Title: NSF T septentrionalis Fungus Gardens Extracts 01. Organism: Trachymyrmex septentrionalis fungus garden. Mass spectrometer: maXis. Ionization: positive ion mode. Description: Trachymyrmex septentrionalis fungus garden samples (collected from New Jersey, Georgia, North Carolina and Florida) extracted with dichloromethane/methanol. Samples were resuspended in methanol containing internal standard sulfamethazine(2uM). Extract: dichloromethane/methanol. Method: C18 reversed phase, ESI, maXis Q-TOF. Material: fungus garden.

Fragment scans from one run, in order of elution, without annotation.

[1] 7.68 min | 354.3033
very strong, over 50%: [219.2113 237.2229 308.2972]
strong, 15 to 50%: [177.1629 220.2173 238.2271]
medium, 4 to 15%: [181.1602 191.1817 195.1764 205.1983 217.1980 223.2057 224.2351 309.3003]

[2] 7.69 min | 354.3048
very strong, over 50%: [219.2121 237.2215]
strong, 15 to 50%: [177.1672 308.2958]
medium, 4 to 15%: [178.1734 181.1603 220.2150 238.2271 309.3014]
weak, up to 4%: [224.2481 240.2277 252.2290 270.2415 341.2142]

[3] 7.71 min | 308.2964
very strong, over 50%: [167.9994 175.1420 224.2531]

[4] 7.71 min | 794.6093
very strong, over 50%: [188.0721 205.0987]
strong, 15 to 50%: [395.3061 441.3131]
medium, 4 to 15%: [189.0747 206.1007 354.3011 442.3129]
weak, up to 4%: [238.2193 355.3046 396.3183 423.3032 424.2977 439.3681]

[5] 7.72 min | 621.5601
very strong, over 50%: [354.3022]
strong, 15 to 50%: [237.2207 308.2954 355.3074]
medium, 4 to 15%: [219.2158 238.2275 268.2588 270.2415 309.3008 313.3051 336.2905 547.4872 618.4733 619.4807]

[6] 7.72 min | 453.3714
very strong, over 50%: [308.2936]
strong, 15 to 50%: [217.1557 244.0818 298.1452 395.3326 436.3590 437.2873 438.3942]
medium, 4 to 15%: [197.1662 219.2097 233.0366 245.0752 256.0534 309.3019]

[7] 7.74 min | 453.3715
very strong, over 50%: [308.2932]
strong, 15 to 50%: [217.1575 237.2215 309.3000]
medium, 4 to 15%: [185.1328 214.0425 215.0842 219.2173 240.0747 241.1006 308.3549 394.3372 395.3350 453.3757]

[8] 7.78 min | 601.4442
very strong, over 50%: [194.1185]
strong, 15 to 50%: [224.1292 242.1389 260.1485 539.4780 599.4888]
medium, 4 to 15%: [178.0835 195.1247 196.0961 197.1692 243.1452 261.1548 367.3417 540.4858]

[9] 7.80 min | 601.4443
very strong, over 50%: [194.1171 242.1388]
strong, 15 to 50%: [195.1224 196.0985 214.1088 224.1295 260.1512 261.1539 320.1833 539.4761 599.5026]
medium, 4 to 15%: [183.1214 232.1238 240.1600]

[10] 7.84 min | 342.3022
very strong, over 50%: [296.2951]
strong, 15 to 50%: [191.1776 199.1246 209.1875 224.2430 225.2278 226.2273 243.2679 280.2650 297.2972 310.2628]
medium, 4 to 15%: [185.1441 208.1657 330.2049]

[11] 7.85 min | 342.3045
very strong, over 50%: [225.2234 296.2992]
strong, 15 to 50%: [207.2141 224.2410 226.2282 280.2639 297.3023]
medium, 4 to 15%: [208.2234 211.1437 281.2681 294.2808 300.1156 324.3695 340.2249]

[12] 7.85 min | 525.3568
very strong, over 50%: [222.1509 240.1614 250.1827 268.1922]
strong, 15 to 50%: [212.1666 240.1988 258.1715 286.2038]
medium, 4 to 15%: [181.1623 194.1564 222.1867 241.1656 251.1843 269.1965]

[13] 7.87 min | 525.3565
very strong, over 50%: [222.1503 240.1610 250.1821 268.1927]
strong, 15 to 50%: [181.1610 222.1877 223.1549 240.1966 251.1867 258.1731 286.2013]
medium, 4 to 15%: [194.1569 241.1657 269.1979]

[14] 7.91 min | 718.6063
very strong, over 50%: [376.2838 377.3148]
strong, 15 to 50%: [350.2678 364.2838 378.3186]
medium, 4 to 15%: [351.2704 365.2860 390.2987]
weak, up to 4%: [310.3106 338.3073 368.3173 374.2685 379.3215 391.3018]

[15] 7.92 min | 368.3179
very strong, over 50%: [219.2119 237.2231 322.3119]
medium, 4 to 15%: [177.1684 181.1640 193.2010 220.2150 235.2092 236.2376 238.2218 254.2558 264.1471 323.3183 325.2684]

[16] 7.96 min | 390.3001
very strong, over 50%: [390.3045]
strong, 15 to 50%: [388.3979]
medium, 4 to 15%: [197.0944 233.1895 258.2192 264.0542 276.2348 290.1133 292.1033 297.2018 344.2980 356.3198 364.2439 388.3011]

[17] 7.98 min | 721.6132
very strong, over 50%: [350.2687 351.2750 354.3037 364.2823 368.3162 376.2839 377.2882 377.3135 390.3011 391.3011]
strong, 15 to 50%: [322.3123 338.3058 365.2857 378.3143]

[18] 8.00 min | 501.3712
very strong, over 50%: [262.1418 308.2957]
strong, 15 to 50%: [168.0402 178.0994 181.0983 193.0789 202.0541 218.1491 237.2281 281.1633 452.3721 498.2921 499.3004]
medium, 4 to 15%: [196.0991]

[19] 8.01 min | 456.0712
very strong, over 50%: [207.0061 289.0846]
strong, 15 to 50%: [179.9951 191.9944 255.0984 272.0578 290.0871]
medium, 4 to 15%: [181.0009 182.0097 208.0069 256.1024 257.1133 291.0878 312.9907]

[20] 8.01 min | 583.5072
very strong, over 50%: [523.4854]
strong, 15 to 50%: [524.4879 583.5055]
medium, 4 to 15%: [250.2541 313.2862 373.3072 525.4902]
weak, up to 4%: [282.2036 314.2914 374.3075]

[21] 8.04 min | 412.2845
very strong, over 50%: [412.2804]
strong, 15 to 50%: [175.1148 354.3059]
medium, 4 to 15%: [216.1783 256.2774 310.3175 327.0779 350.3167 352.2820 353.3289 376.3341 395.3368 396.3179 409.3613]

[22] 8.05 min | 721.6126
very strong, over 50%: [294.2809 354.3027]
strong, 15 to 50%: [322.2746 355.3062 368.3177 376.2843]
medium, 4 to 15%: [223.2099 237.2225 295.2833 322.3103 323.2802 377.2832 378.2910 390.2983]

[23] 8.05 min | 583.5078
very strong, over 50%: [523.4847]
strong, 15 to 50%: [524.4886 583.5078]
medium, 4 to 15%: [250.2549 313.2863 373.3096 525.4948]
weak, up to 4%: [310.2770 314.2856 369.3124 374.3144]

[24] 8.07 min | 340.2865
very strong, over 50%: [209.1933]
strong, 15 to 50%: [280.2650 322.3094]
medium, 4 to 15%: [170.0459 191.1772 192.1834 210.1965 256.2709 265.1910 266.2080 281.2671 282.2735 294.2805 323.3020]

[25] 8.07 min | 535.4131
very strong, over 50%: [207.1510]
strong, 15 to 50%: [271.1664]
medium, 4 to 15%: [180.1396 190.1236 208.1545 225.1614]
weak, up to 4%: [272.1682]

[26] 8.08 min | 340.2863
very strong, over 50%: [209.1917]
strong, 15 to 50%: [210.1951]
medium, 4 to 15%: [191.1845 280.2645 281.2721 322.3129]
weak, up to 4%: [220.1593 258.1634 270.9903 282.2719 295.2809 321.3232 323.3044 338.2786]

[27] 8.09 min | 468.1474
very strong, over 50%: [311.2940 364.0845 368.3539 468.1467]
strong, 15 to 50%: [287.1454 365.0880]
medium, 4 to 15%: [223.1096 260.0234 286.0347 312.0531 328.3208 366.0848 369.3570 390.1028]

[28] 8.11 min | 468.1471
very strong, over 50%: [311.2956 364.0836 368.3539 468.1483]
strong, 15 to 50%: [286.0370 365.0926 369.3538]
medium, 4 to 15%: [260.0186 287.1432 312.2960 328.3229 366.0836 390.1033 410.3987]

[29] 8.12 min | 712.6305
very strong, over 50%: [354.3025]
strong, 15 to 50%: [294.2802 310.3131 322.2758 355.3055 356.3161 362.2690 376.2850]
medium, 4 to 15%: [295.2855 323.2785 357.3208 358.3132 426.3791 709.5555]

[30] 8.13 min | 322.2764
very strong, over 50%: [202.0349 211.1056 223.2551 238.2570 257.1453 259.2418 281.1785 286.1752 299.2225]

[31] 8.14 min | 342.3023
very strong, over 50%: [259.0379]
strong, 15 to 50%: [226.0561 260.0427]
medium, 4 to 15%: [206.1021 261.0328]
weak, up to 4%: [175.1389 265.0825 296.2948 324.3019]

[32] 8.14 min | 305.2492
very strong, over 50%: [259.2434]
strong, 15 to 50%: [177.1629 203.1842 260.2459]
medium, 4 to 15%: [175.1429 179.1702 179.1875 189.1658 190.1713 212.2363 227.1822 261.2553 269.2264 289.2373]

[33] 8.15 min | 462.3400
very strong, over 50%: [240.1621 368.2585 383.3295 386.2684 395.3334 460.3121]
strong, 15 to 50%: [196.1293 234.1571 256.0625 320.2959 384.3300 396.3359 412.2839 459.3088]

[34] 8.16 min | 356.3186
very strong, over 50%: [239.2364 310.3128]
strong, 15 to 50%: [205.1950 219.2109 221.2316 237.2216 238.2549 295.2860 296.2868 299.2037 308.2948 311.1677 311.3142]
medium, 4 to 15%: [222.2335]

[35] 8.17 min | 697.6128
very strong, over 50%: [342.3024]
strong, 15 to 50%: [282.2819 310.2757 343.3053]
medium, 4 to 15%: [209.1905 280.2648 283.2816 340.2886 340.3247 356.3221 409.3452 410.3469 411.3619 423.3591]

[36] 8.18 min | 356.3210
very strong, over 50%: [310.3130]
strong, 15 to 50%: [239.2372 311.3128]
medium, 4 to 15%: [194.1877 198.2240 221.2295 222.2315 223.2083 238.2501 240.2503 276.2629 294.2853 295.2845 312.3168]

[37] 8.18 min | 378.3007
very strong, over 50%: [378.2998]
medium, 4 to 15%: [263.2411 295.2122 316.2214 334.2964 359.3189 361.3570 367.2617 369.2511 375.3842 376.2805]

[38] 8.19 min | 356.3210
very strong, over 50%: [239.2418 310.3129]
strong, 15 to 50%: [221.2282 238.2540 311.3186]
medium, 4 to 15%: [189.1287 196.2115 206.0202 240.2447 256.2662 257.2720 294.2894 308.3102 309.2990]

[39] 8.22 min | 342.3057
very strong, over 50%: [282.2823 296.2982]
strong, 15 to 50%: [193.1938 211.2082 283.2861]
medium, 4 to 15%: [210.2255 212.2114 264.2671 297.2979]
weak, up to 4%: [194.2007 226.0667 259.0371 298.3197 342.3035]

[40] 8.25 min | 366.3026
very strong, over 50%: [235.2088 306.2826 364.2836]
strong, 15 to 50%: [217.1985 307.2845]
medium, 4 to 15%: [191.1849 207.2163 218.1974 236.2132 237.2113]
weak, up to 4%: [179.1191 213.0150 219.1969 308.2986]

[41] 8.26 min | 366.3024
very strong, over 50%: [235.2074 364.2840]
strong, 15 to 50%: [217.1970 306.2817]
medium, 4 to 15%: [236.2091 320.2981]
weak, up to 4%: [191.1843 192.1832 300.2289 305.2487 306.3338 307.2877 324.3714 350.2158]

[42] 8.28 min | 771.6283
very strong, over 50%: [356.3192 388.2835 416.3167]
strong, 15 to 50%: [389.2877 404.3120 417.3217]
medium, 4 to 15%: [233.2295 310.3121 311.3168 338.2998 354.3021 370.3132 390.2926 431.2831]

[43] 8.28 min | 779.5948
very strong, over 50%: [364.2844]
strong, 15 to 50%: [365.2892 438.2995 439.3020]
medium, 4 to 15%: [306.2793 366.3008]
weak, up to 4%: [235.2037 334.2801 353.3040 435.3217 440.3079]

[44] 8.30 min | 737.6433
very strong, over 50%: [356.3175 382.3319]
strong, 15 to 50%: [266.1752 309.2186 310.3108 336.3283 337.3324 338.3092 354.3017 378.2975 379.3031 383.3357 565.4659]
medium, 4 to 15%: [327.2310]

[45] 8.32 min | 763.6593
very strong, over 50%: [336.3298 382.3326 404.3158]
strong, 15 to 50%: [233.2276 337.3334 364.3318 378.3007 379.3018 383.3389 405.3161 581.2488]
medium, 4 to 15%: [265.2496 427.3333 637.3157]

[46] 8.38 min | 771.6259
very strong, over 50%: [368.3163]
strong, 15 to 50%: [308.2952 336.2901 369.3200 390.2991 404.3165]
medium, 4 to 15%: [237.2199 309.2972 391.3003 406.2729]
weak, up to 4%: [337.2902 350.3047 370.3252 405.3190]

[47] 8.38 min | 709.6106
very strong, over 50%: [342.3010 368.3155 425.3718]
strong, 15 to 50%: [282.2809 308.2961 310.2748 336.2908 369.3181 423.3592 424.3626 426.3799 437.3778]
medium, 4 to 15%: [286.1978 411.3587]

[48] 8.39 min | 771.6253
very strong, over 50%: [308.2953 368.3167]
strong, 15 to 50%: [336.2900 369.3181 390.2991 404.3154 406.2727]
medium, 4 to 15%: [237.2247 309.2995 337.2952 370.3272 391.3014 392.3120 405.3202]

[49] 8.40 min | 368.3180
very strong, over 50%: [219.2110 237.2226 308.2957]
strong, 15 to 50%: [309.3004 322.3123]
medium, 4 to 15%: [177.1636 220.2156 238.2265 290.2823 323.3131 324.3210 350.3127]
weak, up to 4%: [217.2000 310.3078]

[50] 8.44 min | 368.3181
very strong, over 50%: [219.2105 237.2206 308.2958]
strong, 15 to 50%: [309.3000 322.3089]
medium, 4 to 15%: [191.1806 220.2150 238.2263 290.2862 310.3037 323.3112]
weak, up to 4%: [177.1690 196.9621 236.2413]

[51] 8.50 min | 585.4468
very strong, over 50%: [240.1596 258.1699]
strong, 15 to 50%: [282.2790]
medium, 4 to 15%: [187.1075 194.1550 241.1632 259.1725 397.3029]
weak, up to 4%: [276.1819 283.2810 310.2753]

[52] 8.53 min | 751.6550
very strong, over 50%: [356.3160]
strong, 15 to 50%: [296.2960 297.3000 324.2895 357.3162 378.2955 379.2999 394.2713 394.3132 396.3436]
medium, 4 to 15%: [225.2193 380.3047 391.2997 392.3042]

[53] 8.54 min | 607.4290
very strong, over 50%: [280.1502 309.2790 350.2668]
strong, 15 to 50%: [306.2762 310.2799 351.2725 466.4614 549.4949 551.5170 607.4325]
medium, 4 to 15%: [240.1602 258.1687 535.4796 605.4986]

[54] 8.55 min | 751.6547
very strong, over 50%: [356.3148 394.2730]
strong, 15 to 50%: [296.2940 324.2878 357.3204 360.3265 378.2982 379.3053 391.2965]
medium, 4 to 15%: [380.3058 390.2965 392.3004 394.3129 396.3515]

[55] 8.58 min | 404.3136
very strong, over 50%: [404.3104]
medium, 4 to 15%: [184.0035 200.2020 203.0175 221.0731 249.2384 272.0531 280.0650 280.2222 305.1132 368.2129 385.3888 402.3206]
weak, up to 4%: [402.4030]

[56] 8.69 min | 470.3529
very strong, over 50%: [188.0713 240.1606 273.1043 397.3440 409.3407]
strong, 15 to 50%: [233.2257 242.2068 258.1689 266.1757 268.1906 286.2032 386.2679 410.3422 437.3747]

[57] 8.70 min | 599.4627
very strong, over 50%: [240.1613 254.1691 272.1840 296.2951 537.4984]
strong, 15 to 50%: [247.0863 258.1754 273.1840 284.1907 286.2052 324.2900 342.2917 383.3395 597.5156]

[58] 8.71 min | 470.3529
very strong, over 50%: [240.1580 273.1077 397.3416]
strong, 15 to 50%: [242.2130 245.1137 268.1883 286.1999 368.2550 380.3161 386.2762 387.2642 409.3413 411.3596 425.3634]

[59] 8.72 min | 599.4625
very strong, over 50%: [240.1637 254.1719 258.1693 272.1857]
strong, 15 to 50%: [241.1638 273.1880 282.2788 296.2938 297.2979 310.2700 354.2978 537.5068 579.4536 597.5126]

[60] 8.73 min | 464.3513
very strong, over 50%: [385.3411 397.3399]
strong, 15 to 50%: [233.1357 240.1556 250.1450 256.1827 268.1890 269.1940 386.2699 386.3415 396.2891 414.2936 436.3495]
medium, 4 to 15%: [345.1991]

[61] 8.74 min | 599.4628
very strong, over 50%: [254.1762 268.1900 272.1859 286.2017]
strong, 15 to 50%: [240.1550 258.1696 268.2651 282.2772 287.1999 311.2923]
medium, 4 to 15%: [187.1134 191.1448 290.1924 397.3034]

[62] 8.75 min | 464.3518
very strong, over 50%: [385.3426 397.3445]
strong, 15 to 50%: [232.1334 240.1569 250.1422 268.1926 306.2087 368.2525 386.2682 386.3483 396.2792 398.3443 414.2971]
medium, 4 to 15%: [238.1838]

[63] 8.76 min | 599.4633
very strong, over 50%: [240.1596 254.1749 258.1704 272.1855]
strong, 15 to 50%: [187.1083 268.1914 273.1872 282.2798 286.2007 296.2936]
medium, 4 to 15%: [208.1688 259.1758 268.2656 311.2942]

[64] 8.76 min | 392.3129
very strong, over 50%: [392.3135]
strong, 15 to 50%: [293.1975]
medium, 4 to 15%: [179.0904 181.1029 182.1088 183.1190 191.0899 241.1929 275.1860 294.1967 312.1941 390.2959]
weak, up to 4%: [195.0966 243.2073]

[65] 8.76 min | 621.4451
very strong, over 50%: [280.1531 294.1672 350.2664 364.2820 549.4996 621.4440]
strong, 15 to 50%: [295.1742 308.1834 336.2521 365.2881 451.3170 550.4997 563.5138]
medium, 4 to 15%: [437.2995]

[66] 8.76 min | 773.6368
very strong, over 50%: [392.3134 404.3140]
strong, 15 to 50%: [393.3162 405.3168]
medium, 4 to 15%: [390.2970 406.3203]
weak, up to 4%: [394.3233 407.2712]

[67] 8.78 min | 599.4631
very strong, over 50%: [240.1597 258.1706]
strong, 15 to 50%: [272.1865 296.2941]
medium, 4 to 15%: [194.1535 241.1645 254.1770 259.1729 276.1782 282.2795 286.2003 324.2891 411.3186]
weak, up to 4%: [297.2971]

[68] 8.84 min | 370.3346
very strong, over 50%: [310.3112]
strong, 15 to 50%: [239.2363 311.3149 324.3280 368.4274]
medium, 4 to 15%: [221.2273 325.3299]
weak, up to 4%: [240.2446 292.2947 293.3065 310.3559 338.3084]

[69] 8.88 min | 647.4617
very strong, over 50%: [294.1683 376.2820 647.4645]
strong, 15 to 50%: [295.1715 377.2884 463.3129]
medium, 4 to 15%: [280.1537 308.1830 320.1803 362.2689 363.2720 371.2928 390.2966 645.4427]

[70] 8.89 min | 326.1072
very strong, over 50%: [199.9666]
strong, 15 to 50%: [242.2483]
medium, 4 to 15%: [165.9800 166.9852 200.9693 201.9624]
weak, up to 4%: [243.2510 256.2645]

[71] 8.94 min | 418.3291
very strong, over 50%: [418.3298]
strong, 15 to 50%: [180.1035]
medium, 4 to 15%: [176.0524 218.2034 220.1679 229.1923 249.1073 253.1621 273.1814 282.1029 360.2897 367.3412 404.3322 416.4430]

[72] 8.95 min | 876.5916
very strong, over 50%: [876.5903]
medium, 4 to 15%: [523.2983 537.3151 538.3195 601.4187]
weak, up to 4%: [298.1625 348.2519 362.2613 524.3027 551.3300 587.3951 602.4293 858.5781 874.5740]

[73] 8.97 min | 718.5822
very strong, over 50%: [383.3007 411.3314]
strong, 15 to 50%: [384.3042 412.3345 575.5005]
medium, 4 to 15%: [385.3063 392.3121 397.3160 413.3389 576.5034 718.5805]
weak, up to 4%: [239.2346 366.2780 577.5128]

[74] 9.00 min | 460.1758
very strong, over 50%: [237.1273 404.1152]
strong, 15 to 50%: [189.1266 460.1730]
medium, 4 to 15%: [179.0813 181.0993 195.0829 222.1048 238.1306 405.1256 406.1095]
weak, up to 4%: [182.0727 190.1254 348.0527]

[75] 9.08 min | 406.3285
very strong, over 50%: [406.3256]
medium, 4 to 15%: [328.2566 360.2933]
weak, up to 4%: [200.1992 204.1788 224.1375 250.1373 267.2401 270.1188 279.1569 292.2570 300.2641 334.3381 361.3153]

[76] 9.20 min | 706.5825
very strong, over 50%: [397.3167]
strong, 15 to 50%: [338.3427 383.3001 385.3167 398.3188 411.3330]
medium, 4 to 15%: [256.2637 339.3458 340.3203 371.3007 399.3273 412.3340 425.3475 706.5823]

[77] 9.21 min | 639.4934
very strong, over 50%: [286.2015 563.5131 637.5481]
strong, 15 to 50%: [266.1743 268.1917 284.1868 308.2936 564.5184 577.5240]
medium, 4 to 15%: [280.1504 294.1679 295.1698 387.3175 636.4611]

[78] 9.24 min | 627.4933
very strong, over 50%: [268.1904 286.2010]
strong, 15 to 50%: [280.1908 296.2957 298.2014 551.5138 565.5308 625.5494]
medium, 4 to 15%: [222.1855 269.1937 282.2808 287.2054 411.3232 566.5306]

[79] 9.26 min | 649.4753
very strong, over 50%: [308.1830 320.1830 364.2809 647.4572 649.4747]
strong, 15 to 50%: [321.1858 350.2678]
medium, 4 to 15%: [309.1850 312.3253 365.2858 451.3123 586.4127 591.5413 646.4297]

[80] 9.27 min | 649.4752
very strong, over 50%: [308.1825 320.1818 364.2816 647.4565 649.4743]
strong, 15 to 50%: [309.1871 321.1850 350.2691 365.2854 451.3140 591.5462 646.4246]
medium, 4 to 15%: [294.1701 592.5473]

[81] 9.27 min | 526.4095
very strong, over 50%: [266.1786]
strong, 15 to 50%: [179.1421 188.1146 194.1593 197.1679 198.2222 238.1886 239.1769 242.1760 254.1812 277.2841 284.1844 290.1981 340.2778]

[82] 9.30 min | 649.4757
very strong, over 50%: [591.5441]
strong, 15 to 50%: [298.2014 308.1835 320.1816 364.2817 592.5458 647.4539 649.4749]
medium, 4 to 15%: [286.2087 321.1863 350.2655 373.3036 451.3143 593.5555]

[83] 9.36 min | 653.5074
very strong, over 50%: [298.2010 591.5453]
strong, 15 to 50%: [280.1905 300.2188 308.2927 592.5477 651.5642]
medium, 4 to 15%: [281.1938 282.2033 286.1992 299.2042 312.3249 316.2136 357.3087]

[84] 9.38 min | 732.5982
very strong, over 50%: [397.3167]
strong, 15 to 50%: [398.3202 411.3326]
medium, 4 to 15%: [412.3327 425.3463 426.3530 732.6015]
weak, up to 4%: [380.2897 383.2993 399.3264 719.5187]

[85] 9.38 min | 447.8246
very strong, over 50%: [240.1605]
strong, 15 to 50%: [266.1757 276.1820 282.2780 284.1830]
medium, 4 to 15%: [194.1502 198.1236 238.1826 241.1657 258.1697 268.1874 302.2012 308.2934 354.3033]

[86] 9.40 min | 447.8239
very strong, over 50%: [240.1576 266.1787 284.1865]
strong, 15 to 50%: [169.0023 241.1628 268.1765 282.2831 368.2567]
medium, 4 to 15%: [238.1820 258.1685 267.1718 285.1858 309.2959 336.2883]

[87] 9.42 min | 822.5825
very strong, over 50%: [240.1594 497.3210]
strong, 15 to 50%: [258.1703 498.3242 515.3322]
medium, 4 to 15%: [212.1645 230.1754 241.1623 276.1797 280.2646 469.3250 479.3115 487.3369 499.3268]

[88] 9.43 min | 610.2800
very strong, over 50%: [295.2052]
strong, 15 to 50%: [296.2090 610.2800]
medium, 4 to 15%: [217.1587 281.1542 356.1122 443.2945 554.2206]
weak, up to 4%: [189.1276 297.2102 357.1190 444.2957 555.2227]

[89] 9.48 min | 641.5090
very strong, over 50%: [268.1905 286.2013]
strong, 15 to 50%: [298.2013]
medium, 4 to 15%: [222.1864 269.1931 280.1916 287.2025 296.2216 310.3115 311.3139 314.2338 338.3038 425.3398 564.5189]

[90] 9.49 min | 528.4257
very strong, over 50%: [254.1771 268.1932 286.1999]
strong, 15 to 50%: [181.1585 222.1854 244.1939 255.1786 269.1848 272.1917 287.2084 304.2091]
medium, 4 to 15%: [224.1457 273.1910 340.2885]

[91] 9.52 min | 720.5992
very strong, over 50%: [385.3169 411.3330]
strong, 15 to 50%: [386.3210 412.3344]
medium, 4 to 15%: [383.3029 397.3170 413.3447 720.5978]
weak, up to 4%: [352.2871 368.2900 387.3244 394.3092 439.3661]
